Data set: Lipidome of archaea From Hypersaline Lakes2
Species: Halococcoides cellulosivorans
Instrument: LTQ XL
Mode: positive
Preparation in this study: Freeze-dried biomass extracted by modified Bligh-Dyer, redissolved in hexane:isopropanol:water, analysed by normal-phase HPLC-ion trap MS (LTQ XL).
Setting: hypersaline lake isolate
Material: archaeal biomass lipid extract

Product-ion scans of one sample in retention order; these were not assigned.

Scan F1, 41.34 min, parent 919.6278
(271.0730 | 3)
(363.1396 | 9)
(641.4316 | 19)
(643.3908 | 100)
(644.4272 | 24)
(645.5068 | 2)
(753.7189 | 1)
(887.6905 | 1)
(901.6438 | 3)

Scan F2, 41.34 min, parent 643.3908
(209.0928 | 9)
(271.0704 | 49)
(289.0779 | 6)
(363.1347 | 100)
(457.4008 | 29)
(458.4917 | 5)
(475.4488 | 9)
(531.4246 | 11)
(611.5122 | 21)
(625.4742 | 19)

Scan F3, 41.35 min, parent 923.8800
(271.0669 | 29)
(643.4473 | 100)
(644.5280 | 42)
(645.5797 | 9)
(675.8029 | 13)
(755.8195 | 19)
(811.8059 | 10)
(891.7004 | 18)
(905.7278 | 10)
(921.8674 | 23)

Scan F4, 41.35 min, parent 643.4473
(271.0454 | 100)
(363.1231 | 95)
(364.1961 | 19)
(457.4977 | 62)
(458.4173 | 17)
(475.5347 | 17)
(531.4223 | 32)
(611.4611 | 36)
(625.3680 | 36)
(643.4465 | 53)

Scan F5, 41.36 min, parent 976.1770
(249.0479 | 15)
(683.0148 | 16)
(696.1180 | 20)
(697.5722 | 12)
(901.7202 | 41)
(941.6778 | 34)
(945.6675 | 23)
(955.6818 | 100)
(956.8596 | 46)
(973.9202 | 12)

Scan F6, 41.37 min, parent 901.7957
(231.0188 | 3)
(249.0553 | 25)
(867.6360 | 6)
(868.8040 | 4)
(869.7562 | 47)
(870.7444 | 21)
(881.6472 | 11)
(883.1500 | 22)
(883.7649 | 100)
(884.6774 | 47)

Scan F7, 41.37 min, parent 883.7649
(217.1207 | 8)
(231.0950 | 20)
(249.0248 | 100)
(337.3704 | 29)
(449.4394 | 11)
(529.3517 | 62)
(530.3959 | 7)
(585.3289 | 59)
(586.4163 | 15)
(603.3483 | 28)

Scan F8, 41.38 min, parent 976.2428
(341.2156 | 48)
(901.7393 | 64)
(902.9117 | 26)
(941.6606 | 42)
(942.5810 | 30)
(945.8414 | 37)
(955.7053 | 100)
(956.8250 | 36)
(957.8504 | 28)
(974.4282 | 22)

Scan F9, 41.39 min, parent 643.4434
(209.0856 | 15)
(271.0999 | 90)
(363.0494 | 100)
(364.1470 | 31)
(457.4417 | 61)
(458.5434 | 18)
(531.4783 | 23)
(611.4256 | 43)
(625.4756 | 34)
(626.6267 | 15)

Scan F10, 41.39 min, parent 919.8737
(271.0833 | 3)
(363.1644 | 8)
(641.4459 | 16)
(643.3926 | 100)
(644.4194 | 23)
(645.5005 | 3)
(901.5366 | 2)

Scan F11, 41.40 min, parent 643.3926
(209.1469 | 10)
(271.0317 | 50)
(289.0031 | 7)
(363.2285 | 100)
(457.4495 | 28)
(475.4553 | 10)
(531.4886 | 10)
(611.4289 | 21)
(625.4187 | 17)
(643.3961 | 28)

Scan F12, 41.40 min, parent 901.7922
(231.1037 | 4)
(249.1103 | 25)
(733.6440 | 3)
(867.7929 | 4)
(869.5876 | 49)
(870.6782 | 20)
(881.6446 | 11)
(882.7519 | 8)
(883.6691 | 100)
(884.7393 | 45)

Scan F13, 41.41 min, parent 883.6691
(231.0469 | 19)
(249.1165 | 100)
(435.5073 | 7)
(449.5115 | 9)
(529.3036 | 56)
(530.4089 | 12)
(585.3959 | 53)
(586.5089 | 14)
(603.4032 | 30)
(604.4353 | 7)

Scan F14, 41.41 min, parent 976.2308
(249.1270 | 46)
(341.0600 | 87)
(696.4421 | 34)
(901.6605 | 64)
(902.7205 | 34)
(941.6641 | 51)
(945.8614 | 41)
(946.7956 | 41)
(955.6845 | 100)
(956.8223 | 89)

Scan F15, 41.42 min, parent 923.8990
(271.0654 | 24)
(642.4388 | 10)
(643.3826 | 100)
(644.4569 | 44)
(645.4877 | 11)
(755.8214 | 19)
(811.8086 | 11)
(891.8552 | 19)
(905.8687 | 11)
(921.7692 | 20)

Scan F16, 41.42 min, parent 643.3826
(271.0060 | 74)
(363.1184 | 100)
(364.1899 | 39)
(457.4215 | 39)
(458.4722 | 18)
(475.5447 | 17)
(531.5957 | 15)
(611.4385 | 34)
(625.4962 | 27)
(626.4638 | 14)

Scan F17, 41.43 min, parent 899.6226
(249.0112 | 30)
(621.4320 | 16)
(865.6445 | 9)
(866.9302 | 9)
(867.7818 | 47)
(868.7359 | 12)
(879.6713 | 18)
(880.8999 | 21)
(881.6921 | 100)
(882.6438 | 33)

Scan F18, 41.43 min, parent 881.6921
(231.1292 | 19)
(249.1578 | 100)
(449.5007 | 8)
(529.3090 | 21)
(571.4828 | 10)
(583.4769 | 18)
(585.4864 | 73)
(586.4000 | 11)
(603.4028 | 79)
(604.3954 | 13)

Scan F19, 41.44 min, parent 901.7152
(231.0514 | 2)
(249.0359 | 21)
(621.4251 | 2)
(733.7590 | 2)
(867.7159 | 4)
(869.6453 | 45)
(870.6902 | 18)
(881.6743 | 9)
(883.6201 | 100)
(884.6732 | 34)

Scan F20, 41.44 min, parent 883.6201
(231.0927 | 18)
(249.0195 | 100)
(250.0771 | 4)
(449.4654 | 7)
(529.3381 | 57)
(530.3970 | 10)
(585.4016 | 58)
(586.5005 | 14)
(603.4607 | 27)
(604.4782 | 7)

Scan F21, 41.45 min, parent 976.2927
(341.1112 | 100)
(682.9003 | 45)
(684.0021 | 20)
(703.4808 | 15)
(901.7371 | 25)
(902.8162 | 20)
(945.7742 | 25)
(955.7413 | 38)
(956.6541 | 19)
(957.8045 | 25)

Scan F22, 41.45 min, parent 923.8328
(271.0699 | 25)
(642.7117 | 21)
(643.4568 | 100)
(644.4190 | 55)
(645.4628 | 12)
(675.8256 | 11)
(755.6407 | 17)
(891.6826 | 21)
(905.8364 | 11)
(921.7277 | 18)

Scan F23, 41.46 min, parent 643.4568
(209.0460 | 8)
(271.0717 | 53)
(363.0681 | 100)
(364.0981 | 23)
(365.1121 | 8)
(457.5492 | 22)
(475.4739 | 9)
(531.5467 | 11)
(611.4709 | 20)
(625.4770 | 12)

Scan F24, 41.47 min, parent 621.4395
(187.0997 | 3)
(217.0918 | 2)
(231.0573 | 4)
(249.0366 | 44)
(435.3611 | 3)
(453.3676 | 1)
(571.5211 | 5)
(585.5601 | 18)
(589.3756 | 32)
(603.4111 | 100)

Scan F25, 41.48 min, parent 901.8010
(231.1131 | 2)
(249.1145 | 22)
(733.7441 | 3)
(867.6953 | 3)
(869.0352 | 5)
(869.7507 | 38)
(870.7405 | 17)
(881.7011 | 9)
(883.6360 | 100)
(884.6765 | 37)

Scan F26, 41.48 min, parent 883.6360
(216.9360 | 7)
(231.0707 | 19)
(249.0551 | 100)
(337.3734 | 27)
(449.3751 | 9)
(529.3942 | 63)
(530.4225 | 9)
(585.3459 | 53)
(586.3340 | 11)
(603.4163 | 32)

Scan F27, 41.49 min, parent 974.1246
(231.0588 | 4)
(248.9991 | 21)
(939.6589 | 44)
(940.7255 | 21)
(941.7855 | 4)
(953.6797 | 100)
(954.7329 | 47)
(955.7900 | 11)
(956.7297 | 4)
(971.7401 | 4)

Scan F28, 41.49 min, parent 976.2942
(331.1436 | 9)
(341.2231 | 100)
(342.1928 | 11)
(683.1511 | 35)
(684.1221 | 12)
(703.5936 | 14)
(901.7335 | 21)
(945.6739 | 8)
(955.6568 | 19)
(956.8781 | 15)

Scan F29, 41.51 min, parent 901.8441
(231.0552 | 2)
(249.0776 | 25)
(529.3549 | 1)
(733.7287 | 4)
(867.7187 | 4)
(869.7192 | 47)
(870.6852 | 19)
(881.7628 | 9)
(883.5933 | 100)
(884.6348 | 38)

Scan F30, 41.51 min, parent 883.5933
(217.0264 | 7)
(231.0725 | 18)
(249.0831 | 100)
(435.3632 | 6)
(449.4832 | 6)
(529.3950 | 63)
(530.4460 | 15)
(585.4634 | 59)
(586.5180 | 16)
(603.3104 | 26)

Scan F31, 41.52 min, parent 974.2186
(230.9720 | 3)
(249.1504 | 24)
(939.7591 | 42)
(940.7908 | 21)
(941.7068 | 5)
(953.8170 | 100)
(954.7666 | 49)
(955.7637 | 12)
(956.7288 | 2)
(971.8806 | 6)

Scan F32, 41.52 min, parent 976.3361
(323.1728 | 10)
(341.1578 | 100)
(342.2450 | 12)
(683.1410 | 28)
(684.1174 | 15)
(703.5048 | 10)
(941.7242 | 10)
(945.6553 | 18)
(956.9101 | 19)
(957.7263 | 12)

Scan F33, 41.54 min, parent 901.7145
(249.0435 | 27)
(733.6888 | 3)
(867.7334 | 5)
(869.1843 | 8)
(869.7900 | 46)
(870.7182 | 20)
(881.6967 | 10)
(883.0879 | 18)
(883.7376 | 100)
(884.6844 | 46)

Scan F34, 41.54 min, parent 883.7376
(231.1534 | 21)
(249.0675 | 100)
(337.4044 | 30)
(449.4433 | 9)
(529.3481 | 82)
(530.3975 | 12)
(571.5446 | 9)
(585.5109 | 62)
(603.5005 | 34)
(604.4755 | 11)

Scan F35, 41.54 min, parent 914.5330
(363.1113 | 1)
(621.4553 | 100)
(622.4392 | 12)
(637.2680 | 2)
(641.5561 | 1)
(894.6793 | 10)
(895.3088 | 36)
(896.5462 | 4)
(912.0154 | 2)

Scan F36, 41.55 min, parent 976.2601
(305.0479 | 7)
(341.1633 | 100)
(614.9724 | 13)
(683.0049 | 43)
(684.0466 | 8)
(699.1414 | 7)
(703.3458 | 7)
(901.6455 | 7)
(945.7697 | 19)
(956.8397 | 26)

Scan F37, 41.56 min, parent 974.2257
(249.0643 | 20)
(697.4622 | 3)
(939.7665 | 40)
(940.7846 | 21)
(941.8245 | 2)
(953.7156 | 100)
(954.6704 | 54)
(955.7250 | 9)
(956.7549 | 5)
(971.7932 | 6)

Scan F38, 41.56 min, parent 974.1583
(230.9934 | 4)
(249.1465 | 22)
(696.3382 | 4)
(697.4627 | 5)
(939.7869 | 40)
(940.8427 | 18)
(953.7418 | 100)
(954.7269 | 41)
(955.7471 | 8)
(956.6456 | 4)

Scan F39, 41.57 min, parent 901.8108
(231.0358 | 3)
(249.0586 | 23)
(733.8126 | 3)
(867.6456 | 3)
(869.0508 | 5)
(869.7169 | 41)
(870.7708 | 19)
(881.6199 | 7)
(883.6386 | 100)
(884.6873 | 36)

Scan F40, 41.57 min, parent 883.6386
(231.0835 | 19)
(249.0525 | 100)
(337.3569 | 30)
(449.5035 | 11)
(529.3210 | 80)
(530.4819 | 14)
(571.5087 | 6)
(585.3679 | 53)
(586.4785 | 12)
(603.4268 | 24)

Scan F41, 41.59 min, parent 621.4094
(187.0514 | 2)
(217.0755 | 2)
(231.1608 | 5)
(249.1188 | 47)
(435.3778 | 3)
(571.4099 | 5)
(585.4932 | 14)
(589.3021 | 28)
(603.3601 | 100)
(604.3741 | 3)

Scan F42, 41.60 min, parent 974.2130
(231.0513 | 3)
(249.0969 | 18)
(696.4429 | 3)
(939.6446 | 36)
(940.8463 | 21)
(941.7372 | 3)
(953.6981 | 100)
(954.7293 | 52)
(955.8378 | 8)
(971.6124 | 3)

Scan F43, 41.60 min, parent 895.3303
(249.1095 | 11)
(585.4907 | 10)
(589.5407 | 11)
(603.3258 | 23)
(621.4061 | 100)
(622.4954 | 9)
(877.8279 | 9)
(878.8237 | 7)
(892.9174 | 6)
(893.6363 | 6)

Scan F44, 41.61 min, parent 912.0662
(341.1482 | 5)
(608.7853 | 11)
(621.4540 | 100)
(635.4756 | 5)
(643.7707 | 5)
(830.2173 | 6)
(877.3113 | 7)
(893.1741 | 11)
(894.2109 | 19)
(900.9714 | 9)

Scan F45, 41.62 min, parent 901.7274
(231.1406 | 3)
(249.0886 | 22)
(621.5084 | 2)
(733.7112 | 3)
(867.6517 | 4)
(869.6801 | 44)
(870.6855 | 18)
(881.7314 | 7)
(883.6026 | 100)
(884.6013 | 39)

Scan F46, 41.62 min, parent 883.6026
(217.0202 | 7)
(231.1306 | 19)
(249.0779 | 100)
(357.3344 | 10)
(449.5009 | 7)
(529.3068 | 89)
(530.3646 | 18)
(585.4627 | 59)
(586.4697 | 8)
(603.5560 | 28)

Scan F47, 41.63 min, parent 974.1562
(249.2129 | 18)
(699.3630 | 3)
(939.7351 | 56)
(940.7336 | 23)
(941.7093 | 6)
(953.6923 | 100)
(954.6470 | 48)
(955.7176 | 13)
(956.4903 | 4)
(971.7497 | 7)

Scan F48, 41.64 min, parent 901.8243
(231.0827 | 2)
(249.0220 | 23)
(733.7147 | 4)
(867.7517 | 2)
(869.6467 | 46)
(870.7161 | 17)
(881.6439 | 6)
(882.7414 | 4)
(883.6832 | 100)
(884.6672 | 41)

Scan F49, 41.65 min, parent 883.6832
(217.0143 | 8)
(231.0802 | 18)
(249.0409 | 100)
(319.3859 | 10)
(337.3330 | 48)
(449.4092 | 14)
(529.4608 | 78)
(585.4562 | 71)
(586.5620 | 14)
(603.3390 | 25)

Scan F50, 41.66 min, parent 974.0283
(249.1003 | 21)
(699.0862 | 4)
(939.7001 | 42)
(940.8776 | 18)
(941.7764 | 4)
(953.7885 | 100)
(954.7945 | 37)
(955.6929 | 9)
(956.4282 | 4)
(971.7989 | 6)

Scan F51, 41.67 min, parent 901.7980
(231.1180 | 2)
(249.0014 | 21)
(621.4383 | 2)
(733.6305 | 3)
(867.6877 | 3)
(869.6215 | 45)
(870.6634 | 18)
(881.6689 | 5)
(883.5858 | 100)
(884.7504 | 42)

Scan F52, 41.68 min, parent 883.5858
(217.1083 | 10)
(231.1356 | 15)
(249.1381 | 100)
(435.3135 | 8)
(529.3454 | 75)
(530.4515 | 10)
(585.5292 | 69)
(586.4876 | 15)
(603.4223 | 23)
(604.3574 | 9)

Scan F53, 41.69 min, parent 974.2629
(249.1299 | 18)
(699.4714 | 3)
(700.4996 | 3)
(939.8066 | 38)
(940.8417 | 18)
(953.7711 | 100)
(954.7517 | 40)
(955.6282 | 6)
(956.8467 | 3)
(971.7932 | 5)

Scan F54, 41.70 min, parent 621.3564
(217.1160 | 1)
(230.9889 | 7)
(249.0563 | 48)
(435.4455 | 2)
(571.5350 | 6)
(585.4860 | 13)
(589.3758 | 36)
(603.4946 | 100)

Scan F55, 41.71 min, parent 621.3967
(187.2127 | 3)
(217.1274 | 3)
(231.1135 | 6)
(249.0147 | 45)
(449.4378 | 1)
(571.4846 | 4)
(585.5629 | 15)
(589.4573 | 34)
(603.3599 | 100)
(604.4017 | 1)

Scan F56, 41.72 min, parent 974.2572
(249.1076 | 24)
(698.8508 | 5)
(939.6877 | 49)
(940.7217 | 18)
(941.7741 | 5)
(953.6553 | 100)
(954.7188 | 66)
(955.8357 | 5)
(956.6809 | 5)
(971.7480 | 6)

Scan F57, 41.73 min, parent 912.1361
(552.8745 | 4)
(607.4655 | 4)
(608.7004 | 8)
(615.2429 | 5)
(621.4380 | 100)
(638.3660 | 4)
(892.6743 | 5)
(893.5710 | 12)
(894.9957 | 16)
(909.6582 | 10)

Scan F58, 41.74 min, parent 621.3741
(187.1227 | 1)
(231.0541 | 6)
(249.0084 | 52)
(435.4400 | 3)
(453.4730 | 2)
(509.5174 | 1)
(571.3434 | 6)
(585.3350 | 16)
(589.3906 | 39)
(603.3906 | 100)

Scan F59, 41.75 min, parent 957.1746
(309.0493 | 53)
(341.1847 | 7)
(495.4539 | 18)
(621.4117 | 57)
(622.4045 | 52)
(679.4366 | 23)
(681.4704 | 100)
(682.4407 | 24)
(683.3854 | 12)
(937.6611 | 8)

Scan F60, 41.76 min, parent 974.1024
(231.0511 | 3)
(249.0587 | 23)
(697.4104 | 7)
(698.3317 | 3)
(939.6907 | 41)
(940.7017 | 18)
(953.6728 | 100)
(954.7476 | 40)
(955.8025 | 6)
(971.8118 | 5)

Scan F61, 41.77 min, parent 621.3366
(187.1255 | 2)
(217.0294 | 2)
(230.9897 | 5)
(249.0490 | 48)
(435.4381 | 2)
(449.2770 | 1)
(571.3939 | 4)
(585.4197 | 17)
(589.3724 | 33)
(603.3836 | 100)

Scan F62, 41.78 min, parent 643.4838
(209.1187 | 16)
(271.0738 | 100)
(363.1212 | 35)
(457.4768 | 50)
(458.4205 | 12)
(475.3784 | 24)
(531.4706 | 29)
(611.4471 | 48)
(612.5186 | 13)
(625.4593 | 34)

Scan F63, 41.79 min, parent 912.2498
(341.1307 | 3)
(607.5904 | 3)
(619.1889 | 6)
(621.4490 | 100)
(638.4396 | 5)
(644.8270 | 4)
(891.7488 | 3)
(892.6425 | 8)
(895.3438 | 13)
(909.7740 | 11)

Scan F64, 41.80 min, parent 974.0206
(231.1672 | 5)
(249.0361 | 19)
(697.4897 | 10)
(803.9225 | 6)
(939.6861 | 53)
(940.7425 | 14)
(953.6219 | 100)
(954.7441 | 47)
(955.8245 | 5)
(971.8209 | 9)

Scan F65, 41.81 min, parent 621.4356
(187.1374 | 2)
(217.1029 | 2)
(231.1234 | 5)
(249.1494 | 42)
(435.4855 | 3)
(453.3206 | 2)
(571.5143 | 6)
(585.4526 | 13)
(589.4474 | 35)
(603.4601 | 100)

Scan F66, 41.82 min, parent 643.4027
(209.1089 | 12)
(271.0883 | 100)
(289.1296 | 12)
(363.0475 | 24)
(457.4814 | 55)
(458.4102 | 12)
(475.5000 | 19)
(531.5307 | 20)
(611.4793 | 42)
(625.4184 | 34)

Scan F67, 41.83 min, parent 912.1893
(341.1364 | 11)
(603.4753 | 5)
(608.1856 | 8)
(608.8011 | 4)
(621.4539 | 100)
(791.2479 | 4)
(892.4019 | 11)
(893.7206 | 8)
(894.8754 | 5)
(902.2260 | 8)

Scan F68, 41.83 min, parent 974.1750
(249.1586 | 21)
(697.5083 | 6)
(939.7683 | 36)
(940.8751 | 20)
(942.0057 | 3)
(953.7374 | 100)
(954.7205 | 43)
(955.7173 | 5)
(956.7123 | 4)
(971.8442 | 6)

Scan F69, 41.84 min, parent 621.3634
(187.1285 | 1)
(217.0497 | 2)
(231.1133 | 7)
(249.1728 | 50)
(435.4586 | 2)
(449.3553 | 2)
(571.4786 | 5)
(585.3729 | 14)
(589.4340 | 35)
(603.4138 | 100)

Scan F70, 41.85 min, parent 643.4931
(209.0924 | 14)
(271.0390 | 100)
(289.1780 | 14)
(363.1510 | 30)
(457.3989 | 54)
(458.4633 | 12)
(475.3575 | 21)
(531.3728 | 21)
(611.4713 | 41)
(625.5077 | 35)

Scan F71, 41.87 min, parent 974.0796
(249.1484 | 15)
(697.4970 | 7)
(859.9031 | 4)
(939.7271 | 44)
(940.8823 | 25)
(953.7785 | 100)
(954.7585 | 47)
(955.8991 | 6)
(956.8528 | 4)
(971.6140 | 6)

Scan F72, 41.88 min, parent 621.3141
(216.9586 | 2)
(231.1159 | 7)
(249.0838 | 46)
(435.3728 | 2)
(453.4784 | 2)
(571.4268 | 4)
(585.4582 | 18)
(589.3807 | 35)
(601.5240 | 1)
(603.4489 | 100)

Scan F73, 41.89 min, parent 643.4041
(209.1777 | 12)
(271.1211 | 100)
(289.0780 | 15)
(363.2174 | 36)
(457.3799 | 62)
(475.4482 | 21)
(531.5170 | 25)
(611.4035 | 49)
(612.5058 | 11)
(625.3806 | 40)

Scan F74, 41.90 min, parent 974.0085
(231.1293 | 4)
(249.0098 | 14)
(696.4684 | 4)
(697.3776 | 7)
(939.7670 | 45)
(940.7679 | 26)
(953.7197 | 100)
(954.7819 | 42)
(955.7019 | 5)
(971.7556 | 4)

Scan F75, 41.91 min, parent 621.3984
(187.1493 | 1)
(217.0609 | 1)
(231.0895 | 6)
(249.0779 | 45)
(435.4021 | 1)
(453.5502 | 2)
(571.4117 | 4)
(585.5075 | 16)
(589.4603 | 34)
(603.3615 | 100)

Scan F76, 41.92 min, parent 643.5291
(209.1238 | 16)
(271.0674 | 100)
(289.0693 | 14)
(363.1257 | 41)
(457.3945 | 54)
(475.4916 | 22)
(531.5311 | 29)
(611.3904 | 50)
(612.3770 | 10)
(625.3835 | 30)

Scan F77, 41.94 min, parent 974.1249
(231.1648 | 5)
(249.0972 | 27)
(697.3876 | 7)
(803.6088 | 4)
(939.6234 | 55)
(940.7498 | 32)
(953.6761 | 100)
(954.7075 | 63)
(955.7297 | 10)
(956.8137 | 5)

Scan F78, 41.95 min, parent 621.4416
(187.1008 | 2)
(217.1027 | 2)
(231.1062 | 5)
(248.9877 | 48)
(435.3746 | 2)
(453.4340 | 2)
(571.4757 | 6)
(585.4384 | 17)
(589.3951 | 37)
(603.4118 | 100)

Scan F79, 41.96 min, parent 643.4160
(209.1210 | 14)
(271.1568 | 100)
(289.2109 | 14)
(363.1488 | 45)
(457.4432 | 53)
(458.4140 | 14)
(475.5100 | 21)
(531.4034 | 25)
(611.4877 | 50)
(625.4411 | 44)

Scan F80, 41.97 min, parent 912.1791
(341.1208 | 22)
(363.1020 | 14)
(619.3302 | 7)
(621.4532 | 100)
(637.3168 | 10)
(832.7697 | 5)
(894.7336 | 8)
(895.6519 | 6)
(901.0049 | 6)
(909.8193 | 16)

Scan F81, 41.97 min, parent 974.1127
(231.0815 | 4)
(249.0993 | 26)
(697.3595 | 6)
(939.7691 | 37)
(940.8426 | 22)
(953.7803 | 100)
(954.7569 | 44)
(955.7849 | 4)
(956.5764 | 4)
(971.7484 | 7)

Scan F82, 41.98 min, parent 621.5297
(217.0905 | 2)
(231.0635 | 6)
(249.0963 | 51)
(435.4066 | 3)
(453.3291 | 3)
(571.5364 | 5)
(585.5393 | 16)
(589.4213 | 39)
(603.4471 | 100)

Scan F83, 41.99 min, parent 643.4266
(209.0896 | 12)
(271.0491 | 100)
(289.1400 | 12)
(363.1010 | 59)
(457.4312 | 57)
(475.4110 | 16)
(531.4715 | 22)
(611.3924 | 46)
(612.5019 | 11)
(625.4636 | 35)

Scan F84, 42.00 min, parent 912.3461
(341.1725 | 11)
(608.6688 | 5)
(614.8592 | 9)
(618.5837 | 6)
(621.4044 | 100)
(637.5909 | 6)
(639.4460 | 8)
(894.6237 | 6)
(895.3347 | 7)
(909.7676 | 10)

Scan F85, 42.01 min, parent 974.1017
(231.1661 | 3)
(249.1372 | 30)
(697.3639 | 9)
(939.7934 | 42)
(940.7659 | 34)
(941.5311 | 5)
(953.7742 | 100)
(954.6804 | 53)
(955.7591 | 9)
(971.7579 | 4)

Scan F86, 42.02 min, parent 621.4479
(187.1103 | 1)
(217.0535 | 2)
(231.0202 | 5)
(249.0715 | 49)
(435.5196 | 1)
(449.3389 | 1)
(571.3028 | 5)
(585.4496 | 14)
(589.4884 | 37)
(603.3738 | 100)

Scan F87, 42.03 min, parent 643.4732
(209.1331 | 12)
(271.0930 | 100)
(289.0426 | 12)
(363.1158 | 63)
(457.4554 | 57)
(475.4999 | 20)
(531.4588 | 26)
(611.4000 | 41)
(625.3630 | 31)
(643.4738 | 51)

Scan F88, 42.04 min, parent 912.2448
(341.1124 | 24)
(363.1479 | 11)
(615.0842 | 10)
(621.3622 | 100)
(636.9795 | 10)
(637.6004 | 16)
(639.5349 | 13)
(892.6187 | 11)
(893.5795 | 11)
(895.2988 | 10)

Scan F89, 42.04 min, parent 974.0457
(249.1390 | 20)
(697.3452 | 5)
(939.8572 | 34)
(940.7729 | 20)
(941.8624 | 6)
(953.7532 | 100)
(954.6858 | 63)
(955.7213 | 12)
(956.7432 | 4)
(971.8978 | 5)

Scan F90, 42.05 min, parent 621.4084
(187.1174 | 1)
(217.0876 | 2)
(231.1349 | 6)
(249.0945 | 45)
(435.3651 | 2)
(453.4523 | 2)
(571.4977 | 5)
(585.4520 | 14)
(589.4176 | 35)
(603.4518 | 100)

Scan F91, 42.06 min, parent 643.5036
(209.1389 | 13)
(271.0020 | 100)
(288.9785 | 15)
(363.1438 | 78)
(457.4156 | 54)
(458.4331 | 12)
(475.5208 | 18)
(531.3951 | 22)
(611.4498 | 44)
(625.4164 | 34)

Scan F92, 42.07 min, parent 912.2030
(341.1342 | 47)
(363.0544 | 22)
(614.8781 | 27)
(619.0251 | 13)
(621.3988 | 100)
(637.5197 | 15)
(638.8499 | 14)
(893.6121 | 12)
(895.4471 | 12)
(909.8406 | 12)

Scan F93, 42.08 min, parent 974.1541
(231.0970 | 7)
(249.0920 | 26)
(697.6111 | 5)
(939.7097 | 47)
(940.7858 | 39)
(941.5569 | 9)
(953.6174 | 100)
(954.6973 | 97)
(955.7527 | 26)
(971.7924 | 5)

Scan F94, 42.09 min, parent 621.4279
(216.9913 | 2)
(231.1907 | 6)
(249.1048 | 54)
(435.3372 | 1)
(449.3795 | 2)
(571.3304 | 5)
(585.4419 | 16)
(589.4457 | 38)
(601.4547 | 1)
(603.4329 | 100)

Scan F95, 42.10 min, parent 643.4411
(209.1202 | 12)
(271.0509 | 98)
(289.1194 | 11)
(363.0759 | 100)
(457.3507 | 53)
(475.3322 | 24)
(531.4750 | 26)
(611.3636 | 45)
(612.5054 | 14)
(625.4236 | 31)

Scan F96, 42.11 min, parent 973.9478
(231.0783 | 6)
(249.1413 | 31)
(341.0325 | 7)
(697.4651 | 6)
(939.7958 | 44)
(940.8176 | 35)
(941.7505 | 9)
(953.7861 | 100)
(954.7333 | 80)
(955.6953 | 27)

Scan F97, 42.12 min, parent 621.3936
(187.1308 | 1)
(217.0169 | 3)
(230.9872 | 5)
(249.1155 | 47)
(435.4481 | 2)
(453.5116 | 2)
(571.5467 | 7)
(585.4737 | 16)
(589.4576 | 37)
(603.4671 | 100)

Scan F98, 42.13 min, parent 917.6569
(271.0237 | 2)
(363.1042 | 11)
(637.3625 | 8)
(638.3719 | 3)
(639.4339 | 4)
(640.4459 | 1)
(641.4730 | 11)
(643.4141 | 100)
(644.4283 | 24)
(885.5572 | 1)

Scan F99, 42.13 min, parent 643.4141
(209.1623 | 15)
(271.0420 | 84)
(289.1299 | 10)
(363.0865 | 100)
(457.4747 | 45)
(475.4753 | 18)
(531.4709 | 18)
(611.4717 | 35)
(625.4683 | 27)
(643.4196 | 47)

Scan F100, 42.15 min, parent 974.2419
(249.0079 | 24)
(341.2159 | 9)
(703.5453 | 9)
(939.7321 | 43)
(940.7546 | 45)
(941.7708 | 17)
(953.7315 | 78)
(954.6287 | 100)
(955.7778 | 35)
(956.8701 | 7)
